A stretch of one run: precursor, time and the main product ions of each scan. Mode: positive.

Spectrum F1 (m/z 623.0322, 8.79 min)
#ProductMz,norm. int.
623.032,100
540.004,81
477.985,30
558.014,26
393.963,21
475.988,19
455.983,15
413.970,13
415.965,13
331.944,10
541.007,10
351.951,7
289.931,6
457.981,5
125.963,5
290.914,5
478.984,4
269.924,4
349.955,4
353.944,4

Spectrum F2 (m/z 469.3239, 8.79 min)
#ProductMz,norm. int.
469.325,100
329.161,9
284.800,4
330.164,3
184.868,3
177.066,3
188.993,2
80.914,2
343.178,2
302.806,2
198.979,2
201.112,2
274.989,2
282.810,2
316.147,2
467.360,2

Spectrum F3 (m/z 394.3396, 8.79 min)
#ProductMz,norm. int.
394.339,100
134.069,11
323.250,3
322.243,2
135.072,1
148.996,1
355.240,1

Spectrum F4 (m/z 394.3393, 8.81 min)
#ProductMz,norm. int.
394.340,100
134.070,16
322.243,3
323.250,3
135.073,2
324.253,1
148.998,1
184.868,1
90.944,1

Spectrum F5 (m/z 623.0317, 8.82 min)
#ProductMz,norm. int.
623.031,100
540.003,85
477.985,31
558.016,28
393.963,18
475.989,17
455.985,16
415.965,14
413.970,12
541.008,10
331.942,8
351.952,8
289.930,6
353.946,5

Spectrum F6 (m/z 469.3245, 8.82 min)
#ProductMz,norm. int.
469.325,100
329.162,7
330.166,6
184.864,4
284.800,2
394.330,2
170.988,2
467.373,2
343.185,2

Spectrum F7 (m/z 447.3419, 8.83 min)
#ProductMz,norm. int.
148.998,100
85.068,18
184.867,15
71.048,11
150.002,9
445.259,7
242.828,5
167.007,4
172.094,4
177.067,4
167.033,4

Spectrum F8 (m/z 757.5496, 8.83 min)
#ProductMz,norm. int.
757.549,100
754.550,21
755.526,18
755.572,15
194.984,14
412.316,8
284.800,7
469.319,7
755.418,6
339.280,6
470.323,6
111.087,5
720.509,5
621.451,4
333.192,4
471.362,4
342.760,4
83.014,4
415.302,4
719.515,4
429.339,4
531.385,4
702.470,4

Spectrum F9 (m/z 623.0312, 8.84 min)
#ProductMz,norm. int.
623.032,100
540.004,82
477.986,32
558.015,22
393.964,18
475.991,15
455.981,13
415.964,11
413.972,9
541.007,9
331.943,8
351.952,7
289.930,5
287.935,5
457.981,4
329.948,4

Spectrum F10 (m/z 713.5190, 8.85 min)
#ProductMz,norm. int.
713.519,100
711.517,1
412.317,1
353.166,1
710.532,1
100.080,1
413.314,1
513.335,1

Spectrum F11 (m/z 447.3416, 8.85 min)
#ProductMz,norm. int.
148.998,100
85.067,17
150.002,14
184.867,9
242.831,6
71.050,4
399.223,4
167.033,4
207.076,4
231.102,4

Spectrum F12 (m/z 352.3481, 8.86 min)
#ProductMz,norm. int.
352.348,100
72.008,22
296.322,9
128.080,6
100.045,5
297.330,5
142.098,5
107.054,3
157.075,3

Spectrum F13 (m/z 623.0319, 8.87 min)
#ProductMz,norm. int.
623.032,100
540.004,81
477.985,27
558.015,26
393.962,20
475.988,17
455.982,14
413.971,10
331.944,10
415.965,9
541.006,8
289.929,6
457.976,5
351.950,4
373.955,4
353.945,4
269.922,4
290.914,4
349.955,4

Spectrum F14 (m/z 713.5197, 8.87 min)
#ProductMz,norm. int.
713.520,100
710.536,5
711.544,4
647.424,3
591.363,2
129.026,2
711.411,2
454.323,2
111.011,1
710.470,1
284.797,1
408.322,1
364.297,1
184.868,1
247.227,1
455.300,1
282.261,1
711.168,1
454.296,1
193.064,1
679.492,1
207.081,1
412.319,1
353.153,1
265.238,1
394.282,1
216.909,1
676.520,1

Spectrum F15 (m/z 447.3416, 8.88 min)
#ProductMz,norm. int.
148.998,100
150.001,17
184.867,11
85.068,7
71.047,5
177.067,5
445.301,5
445.274,5
444.337,4

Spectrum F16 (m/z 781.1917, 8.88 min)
#ProductMz,norm. int.
781.192,100
779.558,33
194.983,30
778.569,29
777.559,29
469.324,15
515.243,15
299.050,14
300.048,11
516.245,11
184.051,10
184.867,8
282.266,7
95.051,7
611.451,7
502.339,7
470.324,6
277.168,6
355.058,6
107.054,6
471.326,6
224.051,6
431.089,5
364.309,5
190.887,5
245.093,5

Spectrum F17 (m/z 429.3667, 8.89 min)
#ProductMz,norm. int.
165.068,100
177.068,19
429.367,18
163.087,16
191.087,12
205.102,11
149.071,9
427.296,8
137.067,8
159.092,6
107.055,6
201.106,6
109.071,6
166.073,6
367.179,5
427.199,5
173.111,4
119.055,4
67.016,4
90.944,4
175.088,4
206.104,4
220.126,4
303.220,4
135.052,3
135.088,3
95.053,3
131.060,3

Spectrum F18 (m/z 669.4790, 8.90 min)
#ProductMz,norm. int.
669.488,100
667.500,2
666.523,2
469.317,2
667.435,1
163.053,1
622.027,1
284.796,1
666.443,1
226.934,1
406.326,1
359.010,1
391.196,1
667.681,1
332.243,1
417.034,1
283.251,1
390.302,1
223.072,1
385.224,1
392.207,1
452.397,1
628.460,1

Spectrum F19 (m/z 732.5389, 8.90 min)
#ProductMz,norm. int.
732.540,100
730.567,4
448.295,4
729.540,4
730.523,3
332.247,3
128.041,3
314.291,3
469.354,3
301.092,2
729.469,2
347.251,2
449.302,2
176.052,2
237.204,2
494.307,2
90.945,1
575.426,1
688.419,1
218.906,1
203.086,1
537.518,1
323.184,1
280.051,1
303.090,1
701.567,1
208.985,1
665.476,1

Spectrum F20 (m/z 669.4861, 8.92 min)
#ProductMz,norm. int.
669.486,100
667.483,5
469.328,5
622.033,5
299.047,4
390.283,3
389.185,3
332.248,3
667.375,3
666.515,3
284.803,2
355.061,2
264.252,2
350.293,2
470.337,2
387.209,2
391.197,2
173.130,2
429.083,1
138.100,1
154.988,1
368.301,1
80.913,1
281.039,1
341.194,1
531.428,1
418.244,1
654.343,1

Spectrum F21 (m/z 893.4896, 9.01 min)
#ProductMz,norm. int.
893.490,100
591.261,45
592.265,17
531.242,16
559.232,9
532.237,7
890.612,5
891.626,4
593.264,4
515.242,4
355.064,3
725.522,2
889.660,2
891.505,2
226.935,2
577.262,2
610.267,2
549.269,2
609.264,2
359.016,2
394.162,2
889.595,2
190.881,2
413.259,2
316.899,2
403.268,1
516.245,1
825.566,1

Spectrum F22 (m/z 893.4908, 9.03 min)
#ProductMz,norm. int.
893.490,100
591.260,53
592.264,20
531.241,19
559.228,14
560.232,9
515.252,9
890.647,7
593.264,7
891.637,6
532.227,5
889.635,5
729.520,4
516.228,4
890.597,4
359.023,4
561.229,4
184.869,3
387.203,3
459.210,3
533.235,3
637.397,3
239.072,3
590.221,3
99.050,3
591.424,3

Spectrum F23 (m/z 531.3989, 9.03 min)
#ProductMz,norm. int.
191.084,100
209.094,16
253.090,14
192.086,9
529.455,9
184.869,9
529.381,8
531.400,8
109.071,6
245.099,5
528.398,4
515.385,4
515.252,3

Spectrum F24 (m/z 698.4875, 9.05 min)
#ProductMz,norm. int.
698.487,100
695.501,5
173.133,4
696.505,4
696.467,3
696.558,3
190.881,3
184.873,3
225.025,2
359.029,2
571.440,2
667.258,2
191.882,2
696.364,2
371.223,2
115.083,2
695.428,2
226.931,2
406.219,2
696.075,2
285.801,2
287.155,2
537.464,2

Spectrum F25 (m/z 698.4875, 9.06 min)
#ProductMz,norm. int.
698.488,100
190.884,6
695.497,4
696.531,3
160.051,3
208.894,3
284.804,2
695.562,2
115.083,2
569.375,2
538.451,2
355.059,2
158.938,2
398.303,2
571.418,2
623.410,2
695.377,2
148.976,2
537.465,2

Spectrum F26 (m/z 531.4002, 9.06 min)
#ProductMz,norm. int.
191.084,100
209.096,13
192.087,11
529.454,9
184.865,8
515.245,7
253.091,6
254.095,5
158.938,5
529.350,5
363.169,4
357.192,4

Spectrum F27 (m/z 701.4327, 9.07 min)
#ProductMz,norm. int.
698.488,100
698.991,91
701.431,57
699.493,41
284.802,2
699.359,2
406.226,2
577.529,2
281.027,2
355.061,2
299.055,2
669.491,2
356.056,2
372.086,2
280.252,2
327.152,2
535.266,2
699.919,2
106.048,2
569.395,1
359.026,1
385.176,1
223.046,1
140.877,1
357.058,1

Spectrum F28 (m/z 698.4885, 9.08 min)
#ProductMz,norm. int.
698.488,100
696.537,5
695.491,4
190.880,3
695.545,3
206.871,2
226.934,2
355.070,2
191.883,2
511.266,2
231.180,2
95.052,2
695.415,2
696.470,2
159.095,2
637.537,1
538.277,1
216.901,1
409.121,1
401.251,1
441.202,1
641.470,1
196.844,1
201.141,1

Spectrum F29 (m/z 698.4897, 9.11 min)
#ProductMz,norm. int.
698.488,100
695.529,8
190.881,5
696.490,5
650.409,4
355.063,4
284.802,4
651.409,4
594.342,3
441.303,3
680.402,2
184.869,2
617.313,2
695.484,2
192.924,2
319.163,2
237.094,2
679.498,2
299.052,2
372.094,2
560.139,2
105.039,2
651.457,2
158.939,2
696.670,2

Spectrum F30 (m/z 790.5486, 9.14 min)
#ProductMz,norm. int.
790.545,100
787.564,10
788.546,9
621.431,7
165.068,7
194.978,7
198.956,6
788.621,4
390.253,4
361.118,3
82.038,3
349.192,3
506.303,3
380.281,3
107.939,3
571.418,3
726.513,3
284.794,3
183.079,3
775.556,3
226.931,3
406.252,3
237.063,3
615.525,3

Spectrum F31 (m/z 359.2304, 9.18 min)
#ProductMz,norm. int.
359.232,100
177.067,10
357.197,5

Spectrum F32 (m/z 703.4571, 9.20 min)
#ProductMz,norm. int.
703.455,100
700.418,3
701.438,3
701.561,3
355.060,3
533.246,2
80.915,2
218.896,2
700.516,2
235.116,1
284.998,1
64.940,1
226.035,1
119.058,1
205.069,1
198.997,1
208.103,1
120.060,1
223.050,1
671.352,1
388.334,1
647.485,1
669.329,1
559.130,1

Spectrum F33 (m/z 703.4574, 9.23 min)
#ProductMz,norm. int.
703.460,100
700.424,19
701.427,9
700.545,9
80.913,9
701.526,6
119.057,6
142.912,5
701.576,5
355.062,4
699.423,4
223.044,4
533.257,4
107.936,4
226.933,4
284.792,4
280.256,4
194.984,4
356.068,4
299.057,4
208.874,3
204.051,3
282.806,3
216.906,3
125.909,3
424.382,3
158.945,3
357.051,3

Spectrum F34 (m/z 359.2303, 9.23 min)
#ProductMz,norm. int.
359.231,100
184.867,16
357.201,11

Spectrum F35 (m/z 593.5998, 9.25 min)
#ProductMz,norm. int.
310.299,100
327.325,36
311.301,30
309.312,26
328.328,8
593.594,6
184.866,3
284.992,3
338.332,3
591.406,3
591.369,3
80.913,3
190.883,3
591.442,2
312.299,2
591.528,2
337.345,2
347.793,2
142.912,2

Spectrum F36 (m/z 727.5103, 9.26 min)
#ProductMz,norm. int.
727.510,100
685.436,8
366.289,7
725.521,7
173.129,6
284.805,4
724.568,3
472.353,3
427.100,3
657.420,3
384.304,3
119.059,3
82.912,3
226.933,2
707.328,2
107.936,2
686.435,2
649.436,2
725.425,2
253.130,2
425.097,2
125.907,2
185.867,2
426.355,2
661.455,2

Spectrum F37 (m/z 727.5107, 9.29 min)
#ProductMz,norm. int.
727.509,100
685.432,6
647.423,5
725.546,4
725.513,4
226.934,3
724.559,3
725.437,3
669.347,3
724.515,2
158.943,2
216.908,2
669.584,2
607.387,2
670.504,2
352.786,2
187.130,2
445.308,2
565.469,2
707.488,2
398.064,2
661.468,2

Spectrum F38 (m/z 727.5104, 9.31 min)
#ProductMz,norm. int.
727.509,100
725.530,8
725.482,4
724.538,3
394.324,3
685.424,3
216.904,2
80.912,2
671.350,2
184.863,2
670.330,2
190.878,2
599.506,2
125.909,2
458.346,2
149.109,2
647.430,2
467.186,2

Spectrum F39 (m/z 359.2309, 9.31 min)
#ProductMz,norm. int.
359.230,100
80.915,8
184.868,6
158.947,5

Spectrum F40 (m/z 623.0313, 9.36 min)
#ProductMz,norm. int.
623.033,100
540.004,91
477.985,34
558.013,25
455.983,22
475.990,20
393.963,17
413.970,13
415.966,12
331.946,10
541.006,10
457.976,8
289.931,6
351.947,6
395.959,5
291.925,5
353.948,4
125.964,4
290.918,4

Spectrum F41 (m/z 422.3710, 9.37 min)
#ProductMz,norm. int.
422.373,100
336.261,10
134.070,9
148.089,4
184.865,2
176.119,2
158.941,2
350.272,2

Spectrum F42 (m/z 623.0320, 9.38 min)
#ProductMz,norm. int.
623.032,100
540.003,93
477.985,38
558.016,32
455.983,23
393.962,19
413.970,17
415.967,16
475.989,16
331.945,13
541.007,11
579.363,8
351.952,7
457.976,6
291.925,6
333.938,6
353.946,6
373.959,6
289.933,5
395.955,4
559.017,4
287.932,4
391.969,4

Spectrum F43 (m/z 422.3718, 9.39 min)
#ProductMz,norm. int.
422.373,100
336.260,10
337.262,5
148.085,2
322.244,2
184.864,2
90.944,2
134.072,2
158.938,2
323.246,2
190.874,1
350.281,1
135.071,1
80.914,1
216.906,1
338.272,1
120.052,1
176.124,1
420.249,1

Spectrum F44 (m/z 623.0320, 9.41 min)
#ProductMz,norm. int.
623.032,100
540.004,70
477.988,28
558.012,28
475.988,20
455.980,17
393.963,17
415.965,13
541.006,11
331.944,10
413.968,9
351.951,6
289.929,6
353.946,5
291.925,5
559.021,5
478.985,4
287.937,4
457.978,4
621.412,4
579.361,3

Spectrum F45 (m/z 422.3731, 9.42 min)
#ProductMz,norm. int.
422.373,100
336.259,16
184.867,5
337.264,5
148.086,4
162.102,4
134.068,3
350.278,2
322.248,2
158.938,2
120.054,2
216.906,1
90.945,1

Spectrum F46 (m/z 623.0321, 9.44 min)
#ProductMz,norm. int.
623.030,100
540.004,84
477.984,32
558.016,31
455.981,19
475.989,19
393.964,17
541.008,13
413.970,12
331.944,11
415.967,10
351.948,7
478.989,6
289.930,5
269.922,5
411.976,5
287.934,4
373.955,4
125.964,4

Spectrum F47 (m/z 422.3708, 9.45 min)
#ProductMz,norm. int.
422.370,100
336.258,12
134.070,5
148.088,5
337.259,3
184.864,2
158.942,2
322.250,2
80.913,2

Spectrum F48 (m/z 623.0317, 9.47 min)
#ProductMz,norm. int.
623.032,100
540.004,88
477.984,30
558.017,29
455.982,17
475.991,15
393.965,13
413.968,13
541.007,12
331.946,10
351.948,9
415.969,9
395.962,7
289.930,5
353.946,5
373.952,5
329.951,5
290.912,4
457.981,4
291.926,4
125.962,4
352.940,4

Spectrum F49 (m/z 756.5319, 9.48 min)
#ProductMz,norm. int.
756.531,100
754.559,15
710.571,9
402.045,5
753.547,4
194.980,4
352.884,3
216.906,3
754.067,3
711.569,3
173.133,3
226.933,3
754.371,3
158.944,3
501.396,2

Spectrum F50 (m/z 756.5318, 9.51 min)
#ProductMz,norm. int.
756.532,100
754.542,8
216.903,5
194.980,4
710.565,4
226.936,4
754.618,3
458.350,3
753.527,3
80.912,3
164.895,2
429.279,2

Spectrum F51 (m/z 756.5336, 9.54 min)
#ProductMz,norm. int.
756.533,100
754.545,18
80.913,8
194.982,8
216.903,7
753.499,5
710.577,5
394.330,5
355.051,4
222.136,4
265.238,4
184.869,4
115.084,3
337.283,3
673.361,3
336.270,3
370.232,3

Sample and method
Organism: Cyanobacteria
Mass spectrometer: maXis
Study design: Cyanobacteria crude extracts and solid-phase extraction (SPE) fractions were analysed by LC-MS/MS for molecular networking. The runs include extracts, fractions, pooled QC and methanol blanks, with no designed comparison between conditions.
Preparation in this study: Extracts and SPE fractions; UltiMate 3000 UPLC, Kinetex 1.7 um C18 column (50x2.1 mm), maXis Impact HD Q-TOF with ESI, Bruker.
Method: C18 reversed phase, ESI, maXis Q-TOF
Data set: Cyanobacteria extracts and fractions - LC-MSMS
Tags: Cyanobacteria
